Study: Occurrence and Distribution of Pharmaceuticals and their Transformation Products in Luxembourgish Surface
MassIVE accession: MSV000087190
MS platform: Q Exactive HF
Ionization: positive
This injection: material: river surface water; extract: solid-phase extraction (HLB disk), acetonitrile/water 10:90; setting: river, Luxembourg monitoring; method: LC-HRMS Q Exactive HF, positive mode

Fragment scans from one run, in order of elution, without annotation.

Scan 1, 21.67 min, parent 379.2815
379.2819 100
320.2643 32
106.9507 18
81.9722 9
211.8567 6
311.1251 6
101.8898 4
368.9904 4
151.8602 4

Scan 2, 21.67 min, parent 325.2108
325.2119 100
142.9386 7
86.0966 2
308.3298 1
215.2488 1
73.0068 1
146.8202 1
68.0534 1
55.9412 1
88.8644 1

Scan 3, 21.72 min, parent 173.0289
159.0134 100
173.0291 25
144.9977 12
130.9821 8
156.9978 6
116.9663 5

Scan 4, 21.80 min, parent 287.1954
287.1966 100
215.9807 6
203.8286 6
75.0859 5
277.2225 5
176.0141 5
137.0074 5
208.7532 5
116.0796 5

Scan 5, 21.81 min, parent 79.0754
63.9979 100
61.0109 35
62.0187 8
62.9901 4

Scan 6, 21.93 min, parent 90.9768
65.0388 100
85.9545 36
73.0844 35

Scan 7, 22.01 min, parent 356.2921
356.2876 100
288.0941 5
211.8965 5
91.0578 5
254.0994 4
52.0035 4
105.8666 4
263.1678 4
207.0250 4
224.1672 4

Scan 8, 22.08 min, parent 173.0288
159.0134 100
173.0290 24
144.9976 10
130.9820 10
156.9977 5
116.9665 5

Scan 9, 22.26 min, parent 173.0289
159.0134 100
173.0291 27
130.9820 10
144.9977 9
156.9976 6
116.9664 5

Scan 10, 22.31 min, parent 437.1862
301.2116 100
90.9768 41

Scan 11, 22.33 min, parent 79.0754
63.9979 100
61.0109 34
62.0187 8
62.9901 3

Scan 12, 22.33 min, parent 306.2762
208.0503 100
306.2771 69
253.9564 36
83.0016 33
63.9918 29
92.9138 29
173.2191 27

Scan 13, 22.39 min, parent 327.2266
327.2273 100
144.9344 3
67.0544 2
57.0702 2
89.0597 1
81.0701 1
186.2217 1
109.1016 1
295.1712 1
295.1504 1

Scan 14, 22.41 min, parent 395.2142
327.2274 100
90.9769 10
327.1010 10

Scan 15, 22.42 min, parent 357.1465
357.1476 100
142.9388 4
69.9147 2
295.1447 2
56.0469 2

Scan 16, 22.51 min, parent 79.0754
63.9979 100
61.0109 33
62.0187 9
62.9902 4

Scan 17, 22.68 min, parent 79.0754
63.9979 100
61.0109 35
62.0187 9
62.9901 3

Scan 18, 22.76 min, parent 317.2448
189.8101 100
186.1317 81
63.0589 68

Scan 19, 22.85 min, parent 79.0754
63.9979 100
61.0109 34
62.0187 8
62.9901 3

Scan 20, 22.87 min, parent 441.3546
441.3548 100
315.1569 18
171.0055 5
189.0162 3
149.0965 1

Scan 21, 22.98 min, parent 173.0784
159.0133 100
173.0787 86
144.9976 11
130.9821 10
156.9977 6
116.9664 6

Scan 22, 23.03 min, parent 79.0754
63.9979 100
61.0109 33
62.0187 8
62.9901 3

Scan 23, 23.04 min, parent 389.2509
389.2513 100
357.1471 18
339.1939 1
191.8917 1
207.0472 1
281.0222 1
51.0621 1

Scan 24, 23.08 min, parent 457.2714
357.1484 100
209.0115 95
100.9880 86
386.0194 81

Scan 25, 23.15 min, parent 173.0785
159.0134 100
173.0787 93
144.9977 11
130.9820 10
156.9978 6
116.9664 5

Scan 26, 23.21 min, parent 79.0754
63.9979 100
61.0109 33
62.0187 8
62.9901 4

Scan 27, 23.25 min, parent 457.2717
313.0048 100
271.0106 99
269.9203 95
80.9826 92

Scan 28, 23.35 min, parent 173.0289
159.0134 100
173.0292 26
144.9977 10
130.9821 9
156.9981 5
116.9666 4

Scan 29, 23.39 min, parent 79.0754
63.9979 100
61.0109 34
62.0187 8
62.9901 3

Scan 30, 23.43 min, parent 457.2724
457.2791 100
361.8436 17

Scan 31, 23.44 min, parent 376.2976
186.1337 100

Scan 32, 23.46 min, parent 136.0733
136.0761 100
118.8362 23
88.9927 19

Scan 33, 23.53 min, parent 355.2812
355.2821 100
142.9388 4
91.0576 4
285.0095 4
98.0246 2
88.0301 2
270.1814 2
135.9796 2
110.0607 2

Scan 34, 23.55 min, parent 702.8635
226.9517 100
158.9643 26
90.9768 16

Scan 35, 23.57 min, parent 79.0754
63.9979 100
61.0109 34
62.0187 8
62.9901 4

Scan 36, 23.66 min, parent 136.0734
136.0759 100
74.9601 24
61.0594 22

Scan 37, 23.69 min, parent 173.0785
159.0134 100
173.0788 81
144.9977 11
130.9820 10
156.9978 6
116.9665 5

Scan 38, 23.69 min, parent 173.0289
159.0134 100
173.0291 26
144.9978 11
130.9820 9
116.9664 7
156.9978 5

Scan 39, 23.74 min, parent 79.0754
63.9979 100
61.0109 34
62.0187 8
62.9901 3

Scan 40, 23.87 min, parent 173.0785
173.0787 100
159.0134 92
144.9978 10
130.9820 9
156.9981 5
116.9663 4

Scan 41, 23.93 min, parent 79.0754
63.9979 100
61.0109 33
62.0187 8
62.9901 4

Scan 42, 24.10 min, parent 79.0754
63.9979 100
61.0109 34
62.0187 8
62.9901 3

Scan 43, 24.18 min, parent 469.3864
469.3866 100
329.1725 12
171.0055 3
189.0162 1

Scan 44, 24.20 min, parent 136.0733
136.0760 100
73.9616 16

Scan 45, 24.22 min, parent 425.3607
425.3604 100
365.1938 36
281.1361 12
357.1472 9
309.1306 3
207.0632 3
322.3108 2
369.1512 2
327.1416 2
71.0855 1

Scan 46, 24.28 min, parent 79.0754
63.9979 100
61.0109 32
62.0187 8
62.9901 3

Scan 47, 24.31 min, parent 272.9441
90.9768 100

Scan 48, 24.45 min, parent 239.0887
239.0895 100
211.0120 10
225.0281 9
90.9768 7
234.9230 6
82.9125 5
216.8654 5
73.0684 4
130.0631 4

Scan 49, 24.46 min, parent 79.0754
63.9979 100
61.0109 32
62.0187 8
62.9901 3

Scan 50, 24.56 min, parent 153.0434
106.9638 100
104.9483 67
120.9795 49
118.9639 22
122.9587 14
134.9588 11
88.9528 8
116.9482 8
136.9745 7
124.9744 6

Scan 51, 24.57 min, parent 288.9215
90.9768 100
220.9348 10

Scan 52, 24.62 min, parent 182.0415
84.9598 100
85.9632 36
102.9704 13
134.9968 13
116.9862 10
150.0271 8
120.9810 6
103.9738 6
117.9894 5
164.0424 4

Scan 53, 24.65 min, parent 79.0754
63.9979 100
61.0109 34
62.0187 8
62.9901 3

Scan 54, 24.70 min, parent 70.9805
56.9650 100
70.9805 66
51.3368 4
64.8553 4

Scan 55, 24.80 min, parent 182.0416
84.9598 100
85.9632 34
102.9704 16
116.9861 10
134.9966 9
117.9894 7
103.9737 6
135.9997 6
120.9811 4

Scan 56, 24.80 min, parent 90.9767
65.0388 100
55.9981 28
55.8905 26
75.8719 25

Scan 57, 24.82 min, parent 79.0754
63.9979 100
61.0109 34
62.0187 9
62.9901 4

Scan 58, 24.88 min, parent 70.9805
56.9651 100
70.9806 68
55.6857 5

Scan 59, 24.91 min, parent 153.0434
106.9638 100
104.9483 73
88.9527 62
120.9795 40
70.9805 34
125.0390 24
56.9650 23
118.9639 20
134.9588 10
88.9911 10

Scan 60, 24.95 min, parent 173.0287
159.0133 100
173.0290 27
144.9977 10
130.9820 9
156.9978 6
116.9664 5

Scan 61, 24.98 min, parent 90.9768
65.0388 100
58.9607 31
56.9313 21
72.9847 20

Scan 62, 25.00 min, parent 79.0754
63.9979 100
61.0108 34
62.0187 9
62.9901 4

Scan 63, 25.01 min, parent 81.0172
81.0172 100
65.9937 62
63.0066 21
64.0144 5
79.0543 3
54.0422 3
64.9859 2

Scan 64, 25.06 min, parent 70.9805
56.9650 100
70.9805 58
67.3744 4
67.2473 4
57.0913 4
52.1235 4

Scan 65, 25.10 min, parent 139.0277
125.0391 100
111.0234 37
121.0398 22
74.9310 21
69.0338 7
95.0606 4
97.0650 3

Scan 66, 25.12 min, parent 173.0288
159.0132 100
173.0289 29
144.9976 11
130.9819 10
156.9977 6
116.9663 5

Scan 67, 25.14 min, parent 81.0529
81.0529 100
65.9937 22
63.0066 8
64.0145 2
79.0543 1
54.0422 1
64.9859 1

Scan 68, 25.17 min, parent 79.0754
63.9979 100
61.0108 33
62.0186 8
62.9901 4

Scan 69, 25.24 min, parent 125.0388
111.0234 100
125.0391 99
108.9413 50
110.9569 35
97.0078 18
92.9005 15
122.9569 12
62.9358 10
93.0128 9
79.9384 7

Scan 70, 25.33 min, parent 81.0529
81.0529 100
65.9937 25
63.0067 9
64.0145 2
54.0422 1
64.9859 1
79.0543 1

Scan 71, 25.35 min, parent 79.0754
63.9979 100
61.0108 35
62.0187 9
62.9901 4

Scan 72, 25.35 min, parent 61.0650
61.0650 100
61.0399 15
61.0844 15
61.0109 11

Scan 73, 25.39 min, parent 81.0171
81.0173 100
65.9937 62
63.0066 21
64.0145 5
79.0544 2
64.9859 2

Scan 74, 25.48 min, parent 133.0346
104.9635 100
90.9478 86
56.9425 47
72.9372 44
122.9740 43
74.9529 18
118.9428 18
118.9791 16
108.9584 15
88.9685 14

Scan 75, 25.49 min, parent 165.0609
104.9635 100
88.9686 41
132.9585 29
150.9691 24
90.9479 17
122.9741 16
74.9529 13
118.9792 12
118.9429 8
56.9425 7

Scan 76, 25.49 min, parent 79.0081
63.9979 100
61.0108 34
62.0187 8
62.9901 3

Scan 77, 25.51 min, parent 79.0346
63.9979 100
61.0108 34
62.0187 8
62.9901 3

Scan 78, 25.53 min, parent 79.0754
63.9979 100
61.0109 35
62.0187 9
62.9901 4

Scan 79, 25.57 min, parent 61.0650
61.0650 100
61.0109 35
61.0399 35
61.0844 22

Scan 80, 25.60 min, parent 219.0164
159.0133 100
144.9976 28
173.0290 18
219.0167 13
130.9819 7

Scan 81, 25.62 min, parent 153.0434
106.9639 100
104.9483 67
84.9598 47
120.9795 40
104.9635 28
125.0391 25
88.9527 22
56.9650 17
122.9588 17
118.9639 16

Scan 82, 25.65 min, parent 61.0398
61.0650 100
61.0109 43
61.0399 40
61.0843 26

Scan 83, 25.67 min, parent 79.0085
63.9979 100
61.0108 35
62.0187 9
62.9901 4

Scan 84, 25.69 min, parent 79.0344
63.9979 100
61.0108 33
62.0186 8
62.9901 4

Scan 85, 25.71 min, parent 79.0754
63.9979 100
61.0108 34
62.0187 8
62.9901 4

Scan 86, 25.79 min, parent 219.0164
159.0134 100
144.9977 27
173.0290 13
219.0168 12
130.9820 7
141.0007 3

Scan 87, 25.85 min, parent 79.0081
63.9979 100
61.0108 34
62.0187 8
62.9901 4

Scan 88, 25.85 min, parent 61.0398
61.0650 100
61.0109 80
61.0399 72
61.0844 38

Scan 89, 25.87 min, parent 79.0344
63.9979 100
61.0109 35
62.0187 9
62.9901 4

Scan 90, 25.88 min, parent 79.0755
63.9979 100
61.0108 35
62.0187 8
62.9901 4

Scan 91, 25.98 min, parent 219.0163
159.0133 100
144.9976 28
173.0290 12
219.0166 12
130.9820 7
141.0006 4
205.0011 3

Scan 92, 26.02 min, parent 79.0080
63.9979 100
61.0108 34
62.0187 8
62.9901 3

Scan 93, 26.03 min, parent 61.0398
61.0650 100
61.0109 98
61.0399 91
61.0844 54

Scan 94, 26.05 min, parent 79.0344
63.9979 100
61.0108 35
62.0187 8
62.9901 3

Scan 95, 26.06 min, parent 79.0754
63.9979 100
61.0108 34
62.0186 8
62.9901 3

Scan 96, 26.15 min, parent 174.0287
160.0141 100
159.0134 11
116.9663 7
174.0288 6
131.9816 6
145.9970 6
130.9819 5
159.9851 5
117.9662 4
157.9970 4

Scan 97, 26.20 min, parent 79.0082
63.9979 100
61.0108 33
62.0186 8
62.9901 3

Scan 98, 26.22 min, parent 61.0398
61.0399 100
61.0109 77
61.0650 57
61.0844 48

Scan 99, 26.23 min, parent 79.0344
63.9979 100
61.0109 35
62.0187 8
62.9901 4

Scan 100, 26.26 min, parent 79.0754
63.9979 100
61.0108 35
62.0187 9
62.9901 4
